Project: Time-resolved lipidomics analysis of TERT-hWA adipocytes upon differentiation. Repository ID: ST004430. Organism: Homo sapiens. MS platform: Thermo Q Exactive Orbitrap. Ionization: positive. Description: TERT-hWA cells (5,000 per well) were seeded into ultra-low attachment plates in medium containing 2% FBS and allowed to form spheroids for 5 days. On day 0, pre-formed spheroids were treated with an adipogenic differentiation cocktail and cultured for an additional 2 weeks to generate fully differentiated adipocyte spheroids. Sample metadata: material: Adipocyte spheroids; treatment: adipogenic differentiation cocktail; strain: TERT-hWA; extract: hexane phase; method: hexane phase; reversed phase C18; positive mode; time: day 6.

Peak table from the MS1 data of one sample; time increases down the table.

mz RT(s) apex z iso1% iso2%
674.673 1341 1.2e6 - - -
420.886 1341 7.2e5 - - -
371.316 1341 7.0e5 1 26 -
386.378 1341 6.9e5 1 27 -
419.316 1341 6.8e5 1 32 -
488.873 1341 4.8e5 - - -
283.264 1341 4.1e5 1 23 29
447.348 1341 3.5e5 1 30 -
361.223 1341 3.3e5 - - -
838.786 1341 3.3e5 1 60 -
257.227 1341 3.0e5 - - -
904.834 1344 8.1e6 1 64 21
909.789 1344 1.1e6 1 65 21
459.303 1344 2.8e5 1 27 -
388.343 1344 2.8e5 - - -
354.285 1346 5.8e5 - - -
624.848 1346 2.8e5 - - -
634.877 1349 2.9e5 - - -
410.857 1349 2.8e5 - - -
878.818 1354 4.2e6 1 61 19
883.774 1357 1.3e6 1 58 19
852.803 1373 8.3e5 1 56 19
857.758 1373 4.1e5 1 58 19
324.217 1376 2.8e5 - - -
958.881 1378 5.5e5 1 72 26
963.837 1378 2.9e5 1 70 25
429.241 1384 3.0e5 - - -
937.821 1395 2.8e5 1 58 21
932.866 1397 4.8e5 1 66 24
906.851 1414 4.0e5 1 63 23
569.434 1438 4.7e5 - - -
526.432 1600 3.3e5 - - -
438.380 1606 5.1e5 - - -
313.193 1614 5.9e5 - - -
384.773 1619 6.0e5 - - -
548.505 1622 4.4e6 - - -
259.191 1622 5.7e5 - - -
550.511 1622 3.6e5 1 18 -
351.244 1624 7.7e5 - - -
468.390 1624 3.0e5 - - -
267.196 1627 3.1e5 - - -
549.508 1629 1.7e6 - - -
526.362 1629 7.3e5 - - -
369.126 1629 5.3e5 - - -
327.078 1632 9.1e5 1 20 -
545.340 1637 4.1e5 - - -
313.144 1640 2.3e6 - - -
329.005 1640 2.0e6 - - -
286.959 1640 1.1e6 - - -
251.186 1640 7.9e5 1 16 -
351.578 1640 4.7e5 - - -
251.047 1640 3.1e5 - - -
279.159 1645 6.2e6 - - -
327.008 1645 2.1e6 - - -
394.353 1645 4.7e5 - - -
492.406 1645 4.3e5 1 36 -
331.002 1648 6.4e5 - - -
526.864 1648 4.6e5 2 37 -
297.243 1648 2.7e5 1 22 -
331.203 1653 3.0e5 1 30 -
314.147 1656 5.0e5 - - -
385.274 1656 2.8e5 - - -
284.962 1677 1.1e6 - - -
280.163 1680 1.1e6 - - -
271.146 1680 4.7e5 - - -
304.249 1690 8.7e5 - - -
482.406 1714 4.3e5 - - -
277.129 1717 4.3e5 - - -
288.956 1756 3.6e5 - - -
330.220 1820 2.8e5 - - -
267.172 1865 3.3e5 - - -
441.298 1897 3.2e5 - - -
383.205 1926 4.7e5 - - -
287.222 1936 4.7e5 - - -
414.270 1939 8.0e5 - - -
553.460 1939 7.9e5 1 38 -
413.267 1947 3.0e6 - - -
301.141 1947 2.1e6 1 18 -
393.298 1947 2.9e5 - - -
335.126 1952 9.0e5 1 21 -
272.942 1952 3.7e5 - - -
420.886 1955 1.0e6 1 6 30
352.898 1955 8.7e5 - - -
488.873 1955 7.8e5 - - -
556.861 1955 6.8e5 - - -
312.363 1955 6.3e5 - - -
340.929 1955 5.7e5 1 13 -
326.378 1955 5.2e5 1 22 -
255.059 1955 4.9e5 - - -
692.836 1955 4.8e5 - - -
447.905 1955 4.0e5 - - -
408.917 1955 3.9e5 1 17 -
379.917 1955 3.7e5 - - -
476.905 1955 3.6e5 1 16 -
515.893 1955 3.2e5 - - -
284.911 1955 3.0e5 - - -
544.892 1955 2.9e5 1 24 -
354.895 1955 2.8e5 - - -
362.927 1957 1.6e7 1 6 2
430.914 1957 1.6e7 1 6 3
498.902 1957 1.1e7 1 9 3
566.889 1957 8.3e6 1 9 3
294.939 1957 7.8e6 1 5 -
634.877 1957 6.5e6 1 10 4
702.864 1957 5.7e6 1 12 4
770.852 1957 4.5e6 1 13 -
838.839 1957 3.5e6 1 13 -
906.826 1957 2.5e6 1 16 -
974.814 1957 1.8e6 1 18 -
736.858 1957 1.5e6 - - -
1042.802 1957 1.4e6 - - -
804.845 1957 1.3e6 - - -
872.833 1957 1.1e6 - - -
273.168 1957 1.0e6 1 13 -
668.871 1957 9.9e5 - - -
1178.777 1957 6.6e5 - - -
624.848 1957 5.7e5 - - -
600.883 1957 4.3e5 - - -
299.111 1957 4.1e5 - - -
760.823 1957 3.9e5 - - -
771.353 1957 3.8e5 - - -
737.360 1957 3.7e5 - - -
833.825 1957 3.0e5 - - -
259.152 1957 3.0e5 - - -
828.811 1957 3.0e5 - - -
765.838 1957 2.9e5 - - -
284.331 1957 2.8e5 - - -
896.797 1957 2.7e5 - - -
378.901 1960 8.7e5 - - -
1110.789 1960 8.1e5 - - -
446.888 1960 8.1e5 - - -
940.820 1960 6.6e5 - - -
514.876 1960 5.6e5 - - -
310.913 1960 5.0e5 - - -
1008.808 1960 4.9e5 - - -
300.896 1960 4.8e5 - - -
582.863 1960 4.4e5 - - -
368.883 1960 4.2e5 - - -
1076.796 1960 3.9e5 - - -
436.871 1960 3.9e5 - - -
650.851 1960 3.6e5 - - -
718.838 1960 3.3e5 - - -
324.217 1960 3.0e5 - - -
504.859 1960 3.0e5 - - -
